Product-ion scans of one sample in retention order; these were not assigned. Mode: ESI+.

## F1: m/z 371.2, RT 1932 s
>50% at m/z 353.1.
10-50% at m/z 259.1, 335.1.
<10% at m/z 157.0, 166.9, 171.3, 227.0, 234.2, 235.2, 249.0, 252.9, 261.3, 265.1, 271.1, 283.0, 293.1, 307.3, 311.3, 317.3, 324.9, 334.4, 371.2.

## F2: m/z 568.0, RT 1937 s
>50% at m/z 241.3, 430.3, 481.9, 521.0, 532.0, 549.4, 550.5.
10-50% at m/z 178.1, 321.2, 324.6, 372.0, 384.7, 402.0, 407.0, 422.3, 440.8, 467.9, 509.4, 539.7, 540.9, 553.1, 568.2.

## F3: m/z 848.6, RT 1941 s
>50% at m/z 535.4, 653.2, 660.4, 699.6, 746.2, 763.2, 767.9, 780.0, 782.4, 789.6, 801.5, 803.4, 848.3.
10-50% at m/z 638.3, 655.1, 739.7, 780.8, 791.8, 797.0, 798.7, 829.9, 840.2.

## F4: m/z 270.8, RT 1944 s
>50% at m/z 184.9, 224.3.
10-50% at m/z 97.4, 108.9, 125.2, 201.6, 203.4, 226.0, 226.6, 229.3, 230.3, 232.8, 234.0, 235.2, 242.9, 246.6, 250.6, 251.9, 252.9, 254.2, 262.8.
<10% at m/z 241.9.

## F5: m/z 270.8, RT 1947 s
>50% at m/z 185.0, 210.0, 215.1, 251.8, 253.3.
10-50% at m/z 86.6, 98.9, 135.0, 158.2, 168.9, 186.7, 218.7, 226.9, 228.3, 240.0, 242.4, 243.4, 246.8, 247.4, 268.8.
<10% at m/z 225.8, 254.9.

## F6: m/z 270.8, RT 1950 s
>50% at m/z 81.1, 252.9.
10-50% at m/z 99.1, 159.0, 184.8, 203.9, 210.7, 221.5, 223.8, 225.6, 229.0, 235.1, 242.0, 243.1, 247.8, 251.8, 264.8.
<10% at m/z 96.1, 107.1, 169.2, 196.0, 245.6.

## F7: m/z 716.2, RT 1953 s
>50% at m/z 678.0, 699.6, 716.6.
10-50% at m/z 330.2, 472.3, 531.3, 548.9, 569.8, 572.8, 616.4, 617.3, 647.9, 648.9, 659.3, 664.8, 666.6, 688.6, 698.3, 713.0.
<10% at m/z 575.3, 601.2.

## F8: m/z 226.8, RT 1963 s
>50% at m/z 158.7, 209.0.
10-50% at m/z 90.9, 100.1, 199.0, 210.0.
<10% at m/z 85.4, 86.1, 98.8, 116.9, 120.9, 124.2, 128.1, 135.2, 138.6, 166.4, 171.3, 183.0, 189.0, 191.2, 206.1, 226.9.

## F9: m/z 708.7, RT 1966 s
>50% at m/z 708.6.
10-50% at m/z 438.2, 657.9.
<10% at m/z 343.1, 351.2, 387.1, 415.8, 452.3, 453.2, 466.1, 468.3, 493.8, 665.4, 673.2, 680.0.

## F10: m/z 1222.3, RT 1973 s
>50% at m/z 1090.0.
10-50% at m/z 542.9, 653.8, 777.9, 878.2, 879.2, 978.2, 990.0, 990.9, 1091.1.
<10% at m/z 387.8, 634.7, 745.7, 766.7, 787.3, 890.1, 891.2, 978.8, 979.4, 1047.2, 1164.4, 1205.1.

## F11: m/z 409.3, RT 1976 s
>50% at m/z 198.0, 250.3, 295.0, 372.6, 381.0, 386.0, 391.1, 409.3.
10-50% at m/z 178.9, 199.1, 260.8, 269.3, 322.9, 334.8, 350.7, 358.7, 360.2, 365.2, 379.3, 380.4, 382.3, 393.3.

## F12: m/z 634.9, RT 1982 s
>50% at m/z 635.2.
10-50% at m/z 302.1, 319.9, 403.1, 421.4, 446.0, 450.7, 497.0, 516.8, 535.5, 568.9, 590.7, 592.3, 603.6, 606.4, 617.3, 631.7.
<10% at m/z 344.8, 559.4, 582.9, 589.5, 591.6.

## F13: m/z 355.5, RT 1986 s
>50% at m/z 227.1, 319.3, 337.0.
10-50% at m/z 145.0, 159.1, 172.9, 185.1, 195.1, 209.2, 213.2, 223.1, 239.1, 241.1, 245.0, 247.2, 255.1, 259.0, 264.2, 273.2, 301.1, 309.3, 338.1.

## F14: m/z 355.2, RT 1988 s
>50% at m/z 199.1, 227.1, 319.3, 337.1.
10-50% at m/z 145.0, 171.0, 185.0, 187.0, 201.2, 209.2, 213.1, 225.3, 234.9, 236.9, 241.0, 245.1, 247.2, 255.3, 259.0, 273.2, 277.1, 295.3.

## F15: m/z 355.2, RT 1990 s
>50% at m/z 227.1, 241.1, 319.3, 337.1.
10-50% at m/z 132.9, 159.1, 161.2, 185.1, 199.0, 201.1, 209.2, 213.1, 223.2, 224.9, 245.1, 259.1, 261.1, 263.1, 273.1, 295.0, 299.3, 309.5.

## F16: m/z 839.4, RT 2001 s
>50% at m/z 431.3.
10-50% at m/z 430.7, 443.1, 448.1, 471.0, 471.9.
<10% at m/z 377.0, 395.0, 418.2, 441.2, 447.2, 454.0, 465.0, 466.0, 467.0, 469.7, 476.4, 489.3, 529.4, 538.0, 821.3, 839.1.

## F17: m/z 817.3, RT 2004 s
>50% at m/z 774.4, 798.2, 800.1.
10-50% at m/z 361.4, 367.9, 409.0, 424.8, 461.2, 462.5, 501.8, 511.3, 544.1, 648.1, 655.1, 678.2, 696.9, 759.1, 762.1, 772.4, 781.3, 795.4, 812.5.

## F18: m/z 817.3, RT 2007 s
>50% at m/z 408.2, 447.3, 467.2, 747.1, 757.2, 796.1, 798.3, 799.1.
10-50% at m/z 350.0, 421.1, 429.3, 466.4, 505.5, 507.3, 565.2, 673.6, 677.6, 752.3, 780.3, 800.1, 814.6, 817.5.

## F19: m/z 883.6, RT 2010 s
>50% at m/z 453.1.
10-50% at m/z 492.3, 493.0, 494.0, 814.2, 824.3, 847.6, 865.2, 866.2, 883.8.
<10% at m/z 406.3, 435.3, 454.3, 475.4, 490.8, 605.4, 607.3, 653.5, 671.7, 725.6, 837.0, 853.7.

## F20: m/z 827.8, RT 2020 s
>50% at m/z 415.0, 541.7, 601.0, 690.6, 754.3, 758.9, 770.4, 776.7, 809.4.
10-50% at m/z 363.2, 510.5, 537.1, 553.4, 623.1, 625.5, 643.5, 647.1, 693.4, 760.1, 769.3, 783.3, 816.3.

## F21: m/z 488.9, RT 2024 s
>50% at m/z 418.8, 431.1, 444.8, 469.9, 471.0, 471.9, 475.7.
10-50% at m/z 263.8, 326.1, 345.1, 394.6, 396.7, 414.9, 420.9, 427.2, 429.1, 453.3, 460.5, 461.7, 464.2, 481.4, 483.8.

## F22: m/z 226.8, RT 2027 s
>50% at m/z 158.7, 209.0.
10-50% at m/z 90.9, 199.2, 207.8.
<10% at m/z 80.9, 96.0, 96.7, 100.2, 146.2, 163.5, 169.9, 171.3, 176.3, 181.0, 185.3, 195.2, 203.1, 210.8, 212.9, 220.6, 224.8.

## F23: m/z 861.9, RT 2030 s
>50% at m/z 453.3, 861.7.
10-50% at m/z 333.1, 341.6, 471.0, 477.3, 577.1, 584.4, 648.3, 682.0, 712.2, 745.2, 748.3, 800.7, 803.3, 805.2, 810.2, 815.6, 818.2, 824.2, 842.2, 850.9.

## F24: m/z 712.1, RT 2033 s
>50% at m/z 669.1.
10-50% at m/z 611.2, 666.4, 667.3.
<10% at m/z 418.1, 452.9, 487.3, 513.8, 615.5, 648.8, 665.5, 675.5, 688.0, 692.8, 693.7, 697.2, 712.3.

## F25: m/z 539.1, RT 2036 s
>50% at m/z 312.3, 338.5, 410.9, 426.0, 480.1, 482.9, 520.4.
10-50% at m/z 349.4, 351.3, 358.7, 427.1, 429.1, 452.6, 453.3, 461.5, 470.4, 474.2, 479.3, 495.6, 497.2, 522.3, 532.6.

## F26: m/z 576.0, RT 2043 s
>50% at m/z 237.3, 576.4.
10-50% at m/z 219.1, 223.1, 233.1, 236.4, 265.2, 321.3, 343.8, 445.1, 472.2, 500.5, 501.5, 518.7, 530.9, 545.2, 546.9.
<10% at m/z 173.3, 281.2, 306.3, 387.0, 530.2.

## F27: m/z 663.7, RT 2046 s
>50% at m/z 663.5.
10-50% at m/z 662.0.
<10% at m/z 277.7, 340.9, 461.1, 487.2, 511.0, 549.4, 558.6, 573.2, 574.9, 578.3, 589.9, 592.9, 600.7, 613.1, 618.5, 636.9, 644.2, 645.2, 647.5, 652.4.

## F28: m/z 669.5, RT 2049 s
>50% at m/z 227.2, 590.6, 601.1, 610.3, 651.3, 654.4.
10-50% at m/z 274.5, 337.0, 347.8, 393.2, 503.3, 514.6, 536.6, 540.9, 549.2, 571.2, 616.8, 627.0.
<10% at m/z 669.3.

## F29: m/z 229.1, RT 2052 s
>50% at m/z 146.8, 210.9.
10-50% at m/z 101.0, 128.7, 183.1, 193.0, 193.9, 210.0, 224.2, 229.4.
<10% at m/z 109.2, 140.9, 158.8, 160.5, 172.1, 173.2, 184.7, 200.0, 212.0, 213.0, 219.6, 227.6.

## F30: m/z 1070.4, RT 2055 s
>50% at m/z 1070.7.
10-50% at m/z 1006.0, 1023.3, 1027.5, 1068.7.
<10% at m/z 851.1, 1042.9, 1056.0.

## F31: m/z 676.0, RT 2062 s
>50% at m/z 327.0, 477.4, 491.4, 560.4, 627.9, 631.3, 655.8, 657.4, 658.7.
10-50% at m/z 544.2, 612.8, 615.6, 625.8, 639.1, 642.9, 647.5.
<10% at m/z 351.9, 539.7.

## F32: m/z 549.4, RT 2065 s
>50% at m/z 299.2.
10-50% at m/z 549.1.
<10% at m/z 233.2, 239.0, 250.8, 281.5, 293.5, 298.5, 311.2, 333.1, 353.0, 446.9, 491.2, 493.2, 530.3, 531.4.

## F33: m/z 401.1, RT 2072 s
>50% at m/z 293.0.
10-50% at m/z 130.9, 294.1, 315.0.
<10% at m/z 148.2, 206.8, 247.3, 310.6, 316.9, 325.4, 330.3, 331.5, 332.6, 333.3, 351.3, 355.0, 372.3.

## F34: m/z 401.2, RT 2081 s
>50% at m/z 293.0.
10-50% at m/z 130.9, 148.6, 294.0, 300.8, 315.2, 327.0, 332.9, 334.2.
<10% at m/z 206.7, 229.2, 247.9, 311.8, 329.4, 330.4, 331.5, 351.1, 368.8.

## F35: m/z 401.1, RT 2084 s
>50% at m/z 293.0.
10-50% at m/z 130.8, 294.0, 315.0, 332.8, 333.5.
<10% at m/z 116.9, 146.8, 171.3, 172.0, 207.1, 216.4, 247.3, 312.0, 315.7, 322.0, 327.9, 330.6, 334.8, 355.9.

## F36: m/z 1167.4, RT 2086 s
>50% at m/z 789.2.
10-50% at m/z 953.4.
<10% at m/z 519.1, 681.2, 724.4, 767.1, 932.2, 1095.6, 1167.4.

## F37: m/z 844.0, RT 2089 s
>50% at m/z 775.1, 843.9.
10-50% at m/z 325.1, 386.4, 412.9, 529.1, 588.3, 600.9, 648.8, 658.6, 703.2, 717.0, 759.0, 763.6, 768.9, 776.1, 810.2, 815.4, 821.5, 824.9, 831.2.
<10% at m/z 649.7.

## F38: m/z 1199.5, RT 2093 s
>50% at m/z 769.6, 1199.7.
10-50% at m/z 530.8, 816.5, 1181.5.
<10% at m/z 844.5, 923.4, 1065.1, 1071.3, 1180.8.

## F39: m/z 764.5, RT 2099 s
>50% at m/z 764.6.
10-50% at m/z 376.1, 430.5, 442.0, 473.4, 475.5, 477.0, 486.0, 518.5, 537.2, 544.9, 587.6, 649.6, 650.4, 695.4, 746.1, 746.7.
<10% at m/z 395.7, 483.3, 591.3, 645.3, 712.3.

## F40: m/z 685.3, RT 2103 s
>50% at m/z 583.3, 641.3.
10-50% at m/z 402.4, 482.2, 483.5, 531.9, 548.4, 617.0, 634.8, 642.1, 643.4, 653.2, 657.1, 667.4, 670.4, 672.7.
<10% at m/z 383.4, 438.8, 443.5, 587.2, 656.4, 666.6.

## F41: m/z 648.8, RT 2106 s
>50% at m/z 648.6.
10-50% at m/z 315.3, 404.8, 439.3, 496.2, 521.1, 529.9, 530.9, 590.2, 616.8, 628.2, 629.7.
<10% at m/z 224.7, 292.1, 307.5, 378.9, 560.7, 577.5, 588.4, 622.6, 631.1, 634.4.

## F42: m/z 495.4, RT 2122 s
>50% at m/z 369.2, 379.0, 495.2.
10-50% at m/z 185.0, 202.8, 271.0, 301.0, 380.2, 387.1, 478.7.
<10% at m/z 155.2, 169.0, 185.8, 253.2, 253.9, 272.1, 283.0, 292.9, 388.0, 408.9, 476.3, 477.6.

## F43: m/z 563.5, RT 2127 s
>50% at m/z 563.4.
10-50% at m/z 237.3, 375.1, 399.7, 452.2, 461.4, 488.4, 489.5, 495.9, 525.5, 534.1, 534.9, 545.3, 546.4.
<10% at m/z 313.1, 328.3, 360.2, 425.9, 454.5, 491.6, 495.0, 555.9.

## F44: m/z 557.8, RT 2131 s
>50% at m/z 557.4.
10-50% at m/z 253.4, 314.0, 336.5, 367.9, 375.3, 409.0, 423.2, 450.7, 465.5, 473.1, 511.0, 539.5, 540.3.
<10% at m/z 200.0, 275.8, 374.0, 468.2, 484.5, 518.4, 542.0, 548.5.

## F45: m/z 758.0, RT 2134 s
>50% at m/z 506.9, 544.9, 729.1, 739.1.
10-50% at m/z 287.1, 365.7, 381.3, 403.5, 421.9, 441.4, 467.7, 480.4, 537.7, 689.5, 693.3, 696.8, 711.0, 713.0, 714.2, 727.5, 739.8, 740.5.

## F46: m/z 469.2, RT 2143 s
>50% at m/z 361.1, 383.1.
10-50% at m/z 253.0, 315.0, 448.2.
<10% at m/z 198.8, 204.9, 243.9, 254.0, 297.1, 313.6, 316.1, 352.6, 361.8, 364.0, 384.4, 410.0, 411.2, 452.2, 462.7, 466.2, 469.6.

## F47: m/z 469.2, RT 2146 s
>50% at m/z 383.1.
10-50% at m/z 314.3, 315.1, 360.9.
<10% at m/z 198.7, 253.0, 297.1, 316.1, 327.3, 364.9, 369.3, 384.1, 391.4, 392.4, 393.2, 439.7, 451.3.

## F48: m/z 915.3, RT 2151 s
>50% at m/z 469.1.
<10% at m/z 382.9, 488.7, 522.8, 615.5, 732.2, 829.3, 844.2, 846.1, 847.2, 848.1, 897.0, 897.7.

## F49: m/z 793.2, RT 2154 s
>50% at m/z 607.9, 708.5, 709.3, 734.3, 774.6, 791.5.
10-50% at m/z 530.5, 549.2, 577.6, 598.9, 616.7, 620.3, 642.2, 691.3, 713.7, 730.4, 735.7, 743.0, 747.0, 750.7, 767.9, 775.5.

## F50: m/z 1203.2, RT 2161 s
>50% at m/z 1202.9.
10-50% at m/z 416.3, 855.3, 867.4, 1146.6, 1167.1, 1197.5.
<10% at m/z 795.5, 948.1, 1141.5, 1148.7, 1153.4, 1155.1, 1175.0, 1203.6.

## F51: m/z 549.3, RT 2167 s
>50% at m/z 299.2.
10-50% at m/z 549.3.
<10% at m/z 233.0, 237.3, 251.2, 414.1, 423.4, 480.3, 530.5, 531.4.

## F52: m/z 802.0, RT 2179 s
>50% at m/z 733.0, 745.7, 747.6, 801.9.
10-50% at m/z 487.2, 491.9, 516.3, 531.1, 590.9, 615.5, 617.1, 670.3, 676.1, 727.2, 734.7, 737.8, 744.1, 763.8, 766.6, 783.3, 784.0, 785.5.

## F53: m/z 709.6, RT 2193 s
>50% at m/z 709.6.
<10% at m/z 327.8, 438.2, 443.0, 466.0, 472.0, 494.2, 553.8, 622.9, 665.6, 673.2, 707.7.

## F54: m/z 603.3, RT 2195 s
>50% at m/z 603.4.
10-50% at m/z 333.2, 401.1.
<10% at m/z 195.0, 225.1, 254.2, 343.0, 362.3, 491.7, 495.1, 503.4, 515.9, 529.2, 544.2, 553.0, 569.6, 585.4.

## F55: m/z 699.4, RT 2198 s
>50% at m/z 655.2, 656.1, 699.5.
10-50% at m/z 395.1, 536.2, 537.7, 557.4, 637.2, 640.6, 641.5, 681.6.
<10% at m/z 320.8, 468.2, 503.6, 510.9, 513.2, 514.2, 573.3, 587.4, 632.3, 653.3, 662.3.

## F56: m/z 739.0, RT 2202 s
>50% at m/z 695.4, 738.6.
10-50% at m/z 694.7, 705.1.
<10% at m/z 341.3, 404.9, 478.3, 522.9, 560.0, 573.5, 616.6, 638.3, 670.0, 670.8, 674.1, 682.4, 692.4, 696.1, 707.4, 720.3, 725.1, 733.9.

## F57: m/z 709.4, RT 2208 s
>50% at m/z 709.5.
<10% at m/z 401.7, 415.9, 438.2, 439.0, 466.2, 471.6, 689.8, 690.8.

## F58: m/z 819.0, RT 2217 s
>50% at m/z 734.5, 818.9.
10-50% at m/z 354.9, 428.3, 502.1, 533.8, 635.3, 672.1, 673.2, 682.8, 694.4, 735.2, 760.6, 761.5, 771.3, 772.3, 780.8, 782.4, 783.0, 788.4, 790.0, 800.3.

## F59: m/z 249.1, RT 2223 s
>50% at m/z 231.0, 249.2.
10-50% at m/z 150.1, 193.1, 202.1, 207.1, 213.7, 220.4, 225.0, 225.9, 233.6, 237.6, 241.7.
<10% at m/z 120.9, 129.0, 160.2, 178.1, 191.6, 203.2, 219.4, 221.8.

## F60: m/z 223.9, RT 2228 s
>50% at m/z 164.8, 195.2.
10-50% at m/z 121.1, 149.1, 163.8, 167.1, 180.9, 196.0, 200.6, 204.9, 206.0.
<10% at m/z 93.0, 95.3, 124.6, 145.1, 152.5, 163.0, 177.2, 194.0, 207.5, 223.7.

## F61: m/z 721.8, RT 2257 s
>50% at m/z 721.6.
<10% at m/z 349.0, 533.4, 564.7, 614.0, 653.3, 663.7, 688.9.

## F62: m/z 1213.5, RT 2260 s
>50% at m/z 1213.7.
10-50% at m/z 690.7, 934.2, 1047.8, 1154.4, 1155.9.
<10% at m/z 817.5, 865.7, 959.6, 1066.6, 1151.1, 1172.8, 1173.9, 1177.2, 1187.2.

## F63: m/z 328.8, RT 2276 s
>50% at m/z 328.5.
10-50% at m/z 245.7, 286.2, 300.1, 310.1, 311.2, 312.2.
<10% at m/z 96.3, 131.0, 133.0, 144.7, 162.8, 176.9, 210.8, 228.2, 246.9, 255.1, 259.2, 270.9, 285.0, 299.2, 313.9.

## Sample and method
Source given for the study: lichen-associated bacterial communities
Instrument: Ion trap LC/MS Thermo
Preparation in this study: Bacterial extracts analysed by LC-MS on a Thermo ion trap instrument in positive ionisation mode.
Sample: method: positive mode, ion trap LC-MS
Study: lichen-associated bacterial communities extracts positive mode
Repository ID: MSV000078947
